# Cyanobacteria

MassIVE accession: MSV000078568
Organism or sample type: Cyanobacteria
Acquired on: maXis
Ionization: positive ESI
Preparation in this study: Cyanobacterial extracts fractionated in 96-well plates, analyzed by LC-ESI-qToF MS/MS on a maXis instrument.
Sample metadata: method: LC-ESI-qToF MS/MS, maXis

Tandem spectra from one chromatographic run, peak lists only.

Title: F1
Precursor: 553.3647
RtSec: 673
masses: [497.2792, 498.2816, 455.3114, 550.6315, 499.2834, 441.2141, 456.3214, 442.2159, 551.6284, 385.1576, 249.2270, 497.1665, 516.4839, 550.4622, 551.4931, 385.2539, 551.3774, 390.3763]
heights: [1000, 356, 151, 99, 96, 87, 66, 58, 53, 47, 32, 31, 31, 31, 31, 29, 29, 28]

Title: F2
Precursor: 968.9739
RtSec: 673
masses: [522.5972, 523.5980, 455.3137, 226.9519, 441.2997, 469.3338, 470.3320, 498.2833, 702.8635, 497.2772, 364.9369, 456.3203, 514.2477, 533.4175, 838.8452, 410.9366, 524.6026, 528.3783]
heights: [1000, 373, 102, 96, 87, 84, 58, 57, 53, 46, 44, 44, 43, 41, 41, 40, 39, 39]

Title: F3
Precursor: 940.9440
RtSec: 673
masses: [494.5653, 522.5958, 523.5983, 495.5712, 362.9288, 634.8760, 508.5812, 498.8905, 158.9651, 509.5838, 938.8077, 273.1786, 524.6125, 464.8517, 568.9031, 371.1675, 425.0666, 171.1118]
heights: [1000, 635, 478, 346, 222, 191, 189, 187, 183, 139, 137, 117, 117, 111, 111, 109, 107, 104]

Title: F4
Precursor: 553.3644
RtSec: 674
masses: [497.2797, 498.2840, 455.3188, 441.2142, 550.6297, 456.3179, 551.3527, 442.2174, 532.4601, 551.6251, 282.3151, 499.2821, 149.0219, 515.2811, 551.5876, 325.3325, 496.2538, 197.7979]
heights: [1000, 339, 138, 93, 83, 68, 59, 43, 33, 33, 31, 31, 30, 30, 30, 29, 29, 28]

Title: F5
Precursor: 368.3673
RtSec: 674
masses: [282.3153, 326.3399, 308.3269, 283.3180, 327.3456, 366.3739, 151.1454, 271.8387, 328.3528, 109.1453, 325.2141, 217.0822, 280.3032, 312.3286, 329.2423, 354.3743, 363.0354, 326.8167]
heights: [1000, 602, 275, 237, 211, 151, 56, 56, 56, 55, 52, 51, 51, 50, 50, 50, 50, 49]

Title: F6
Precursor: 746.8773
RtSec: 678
masses: [709.5485, 710.5496, 711.5452, 227.0061, 745.0072, 693.5098, 679.5880, 680.5934, 655.4961, 252.1196, 193.1558, 252.9408, 710.6284, 556.9385, 653.4805, 683.7175, 494.6835, 541.9587]
heights: [1000, 587, 207, 104, 99, 68, 65, 48, 45, 43, 42, 42, 42, 40, 39, 39, 38, 38]

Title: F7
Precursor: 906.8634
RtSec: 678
masses: [470.4419, 455.4192, 456.4253, 469.4412, 471.4486, 227.0045, 457.4294, 635.0312, 431.0168, 363.0122, 771.0286, 330.2555, 457.3828, 472.4461, 903.7853, 494.6923, 159.0022, 295.0103]
heights: [1000, 882, 792, 732, 409, 333, 296, 208, 155, 140, 126, 104, 93, 90, 89, 86, 82, 78]

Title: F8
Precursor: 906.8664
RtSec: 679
masses: [470.5595, 469.5541, 456.5362, 455.5327, 457.5390, 471.5663, 227.0593, 635.1805, 479.6621, 458.5387, 904.8424, 431.1256, 771.2094, 839.2526, 363.1090, 343.9476, 903.9949, 567.1620]
heights: [1000, 736, 720, 613, 413, 380, 289, 163, 107, 101, 97, 94, 94, 94, 93, 89, 89, 86]

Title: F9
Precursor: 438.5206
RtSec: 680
masses: [371.2437, 436.4263, 300.9678, 143.1449, 376.9472, 394.2439, 436.3265, 192.2310, 403.3055, 293.8833, 435.2006, 412.6722, 321.2559, 111.1372, 237.1612, 253.9377, 256.0003, 396.0717]
heights: [1000, 470, 348, 341, 333, 333, 333, 318, 318, 311, 311, 303, 295, 288, 288, 288, 280, 280]

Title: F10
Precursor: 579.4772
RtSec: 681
masses: [577.6157, 441.3993, 493.6632, 390.4278, 470.4550, 441.4405, 562.6888, 540.4605, 244.0051, 485.4811, 577.5263, 312.3714, 287.3250, 310.0821, 133.0175, 284.8810, 533.5469, 537.4618]
heights: [1000, 968, 760, 708, 573, 563, 552, 542, 531, 521, 521, 510, 500, 479, 469, 469, 458, 458]

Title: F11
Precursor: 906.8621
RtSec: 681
masses: [469.4414, 455.4243, 456.4243, 470.4450, 227.0056, 471.4503, 457.4274, 363.0158, 771.0344, 159.0045, 703.0327, 903.7780, 295.0099, 463.4594, 458.4311, 472.4461, 635.0283, 903.8846]
heights: [1000, 926, 874, 830, 551, 263, 183, 172, 161, 149, 115, 115, 104, 103, 101, 98, 98, 89]

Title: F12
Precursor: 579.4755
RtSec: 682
masses: [469.3264, 492.5418, 576.8926, 390.3406, 510.3415, 158.9705, 574.3764, 226.9459, 561.3828, 442.3273, 447.8931, 294.9484, 563.3837, 300.3214, 197.1930, 509.4517, 437.8048, 577.5421]
heights: [1000, 642, 578, 514, 496, 486, 477, 468, 468, 459, 450, 441, 441, 413, 404, 404, 394, 394]

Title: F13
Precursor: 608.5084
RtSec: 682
masses: [469.3285, 605.3979, 471.3303, 265.9541, 470.3346, 360.3213, 390.3347, 606.4728, 367.3847, 281.0503, 259.1248, 211.1255, 316.1613, 454.8820, 591.6163, 133.9944, 284.2914, 342.2656]
heights: [1000, 597, 414, 403, 398, 393, 349, 349, 296, 280, 258, 247, 247, 247, 247, 242, 242, 242]

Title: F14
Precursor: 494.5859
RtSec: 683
masses: [455.3114, 226.9512, 456.3135, 430.9106, 362.9218, 289.1767, 149.0235, 492.5433, 141.1684, 270.3133, 457.3070, 363.8053, 492.3108, 85.1019, 491.3272, 322.9068, 492.5283, 243.2906]
heights: [1000, 352, 294, 86, 81, 68, 65, 65, 62, 60, 54, 52, 52, 48, 47, 45, 44, 43]

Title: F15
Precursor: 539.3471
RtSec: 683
masses: [469.3273, 470.3302, 536.6044, 441.3067, 471.3378, 256.2638, 351.2753, 520.5901, 238.2391, 336.9283, 384.7939, 504.8105, 507.7972, 492.5547, 520.5538, 537.6086, 263.2520, 401.1767]
heights: [1000, 481, 195, 111, 107, 94, 80, 79, 73, 68, 68, 66, 65, 59, 59, 59, 56, 56]

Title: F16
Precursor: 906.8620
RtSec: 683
masses: [456.3138, 470.3325, 226.9496, 469.3285, 455.3094, 457.3182, 566.8904, 471.3357, 472.3474, 634.8698, 770.8564, 430.9105, 401.9344, 904.5665, 873.5637, 903.5709, 767.4830, 533.2388]
heights: [1000, 894, 797, 587, 508, 428, 316, 221, 205, 154, 132, 121, 117, 117, 113, 113, 102, 99]

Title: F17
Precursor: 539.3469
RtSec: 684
masses: [469.3303, 470.3342, 536.6028, 399.1635, 537.5858, 471.3372, 226.9520, 537.3907, 142.9396, 468.5472, 217.1065, 162.9449, 228.2356, 184.8845, 470.0173, 537.4384, 284.2950, 430.9167]
heights: [1000, 381, 158, 102, 76, 66, 62, 51, 41, 41, 39, 37, 37, 36, 36, 36, 35, 34]

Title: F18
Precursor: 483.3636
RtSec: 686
masses: [480.5131, 481.5190, 481.2625, 481.3310, 441.2973, 442.3017, 256.2621, 303.3314, 280.2211, 410.8826, 443.3063, 442.4090, 411.1530, 123.1199, 355.1892, 212.1098, 393.7596, 481.8095]
heights: [1000, 569, 493, 431, 299, 257, 184, 164, 142, 137, 137, 135, 132, 127, 118, 115, 113, 113]

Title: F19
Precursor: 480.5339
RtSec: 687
masses: [441.3017, 184.8873, 201.1123, 293.1660, 140.9623, 97.0866, 349.1542, 437.3296, 443.7369, 155.0512, 477.4241, 254.2932, 313.3358, 414.0837, 447.0716, 141.1656, 284.2914, 449.6589]
heights: [1000, 611, 589, 578, 522, 511, 511, 511, 500, 489, 489, 478, 478, 478, 478, 467, 467, 467]

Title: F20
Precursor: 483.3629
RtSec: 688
masses: [481.5178, 480.5114, 481.2673, 481.3330, 441.3027, 480.4398, 256.2619, 442.3016, 443.3011, 116.1099, 480.3684, 391.3260, 259.0751, 481.4030, 256.2289, 282.2796, 333.9612, 481.4493]
heights: [1000, 834, 530, 262, 226, 214, 208, 199, 184, 166, 154, 145, 139, 139, 129, 129, 129, 129]

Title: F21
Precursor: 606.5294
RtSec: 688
masses: [469.3323, 603.4587, 604.4855, 282.3174, 603.5234, 470.3359, 290.2627, 604.4070, 272.2233, 588.4943, 362.9413, 422.2869, 301.2101, 355.0642, 469.9431, 400.1899, 574.8759, 399.1833]
heights: [1000, 763, 723, 601, 439, 353, 324, 318, 295, 295, 283, 283, 277, 277, 272, 260, 260, 254]

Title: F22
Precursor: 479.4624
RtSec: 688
masses: [256.2646, 441.2921, 228.2623, 102.0966, 477.5077, 234.8943, 158.9733, 197.0014, 309.3357, 477.2348, 149.0247, 476.4973, 326.3606, 450.4052, 477.4425, 285.2926, 382.3357, 473.8295]
heights: [1000, 871, 806, 741, 741, 472, 454, 444, 444, 435, 417, 389, 380, 380, 380, 370, 370, 370]

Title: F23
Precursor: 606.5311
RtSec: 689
masses: [469.3270, 603.4048, 539.3312, 470.3282, 200.9511, 604.4731, 603.4571, 604.5369, 604.4093, 336.9246, 355.0667, 423.4405, 497.3366, 582.1124, 422.3478, 581.6420, 298.0442, 572.5064]
heights: [1000, 729, 568, 562, 510, 500, 468, 458, 401, 375, 364, 328, 302, 292, 286, 271, 266, 266]

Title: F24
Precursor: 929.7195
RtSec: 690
masses: [483.3450, 469.3261, 226.9505, 494.5695, 470.3305, 485.3538, 480.4410, 455.3160, 484.3504, 503.2414, 489.4335, 479.4412, 430.9152, 467.5427, 693.2921, 509.5875, 468.5348, 676.4072]
heights: [1000, 501, 303, 214, 196, 196, 175, 169, 169, 168, 142, 130, 122, 121, 106, 97, 96, 96]

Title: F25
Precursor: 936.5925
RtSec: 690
masses: [489.4268, 226.9532, 494.5656, 503.2453, 607.2595, 490.4307, 362.9280, 702.8510, 505.2631, 469.3326, 694.3061, 491.4305, 693.2814, 483.3363, 633.2778, 388.8534, 401.1416, 611.2180]
heights: [1000, 441, 341, 220, 213, 207, 197, 195, 194, 184, 149, 141, 132, 123, 99, 87, 84, 82]

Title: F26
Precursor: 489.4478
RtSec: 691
masses: [486.4953, 158.9707, 487.4453, 351.8581, 452.5021, 379.2831, 421.1219, 185.1412, 485.1019, 297.9240, 357.1412, 353.8056, 355.1695, 486.3490, 209.0798, 284.9136, 276.8559, 287.9042]
heights: [1000, 899, 884, 811, 754, 696, 696, 681, 681, 667, 638, 623, 623, 609, 594, 594, 580, 580]

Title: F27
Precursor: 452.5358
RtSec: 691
masses: [450.2909, 413.2633, 178.9923, 51.0734, 419.8161, 447.9713, 450.1938, 218.0835, 414.3053, 449.2020, 318.8756, 450.3400, 434.4367, 320.8581, 383.2076, 449.3448, 112.1197, 228.2243]
heights: [1000, 950, 833, 783, 750, 750, 750, 700, 700, 683, 667, 650, 633, 600, 600, 600, 583, 583]

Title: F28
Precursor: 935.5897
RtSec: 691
masses: [489.4273, 503.2442, 226.9514, 694.3037, 469.3299, 455.3199, 504.2432, 607.2560, 490.4254, 494.5668, 158.9643, 693.2895, 489.4804, 471.3394, 522.5974, 491.4335, 520.2510, 675.2622]
heights: [1000, 635, 377, 328, 277, 275, 250, 229, 210, 194, 185, 175, 164, 161, 141, 134, 125, 123]

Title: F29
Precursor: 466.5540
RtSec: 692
masses: [242.2844, 463.4044, 463.2895, 343.1880, 464.5324, 464.4167, 410.9294, 463.7713, 441.3364, 460.9008, 158.9726, 293.6796, 316.1059, 387.3907, 434.2868, 235.1257, 464.7921, 361.8004]
heights: [1000, 789, 705, 695, 695, 653, 589, 569, 558, 537, 516, 505, 505, 505, 495, 474, 474, 463]

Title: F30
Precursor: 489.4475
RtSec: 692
masses: [487.3283, 447.3451, 256.2667, 487.2558, 486.3977, 399.4530, 446.4263, 487.3518, 219.2044, 369.1429, 379.3989, 354.1010, 141.1626, 270.3152, 324.3534, 220.9432, 454.8626, 71.9948]
heights: [1000, 906, 866, 840, 707, 693, 653, 653, 626, 626, 613, 600, 560, 547, 547, 520, 520, 506]
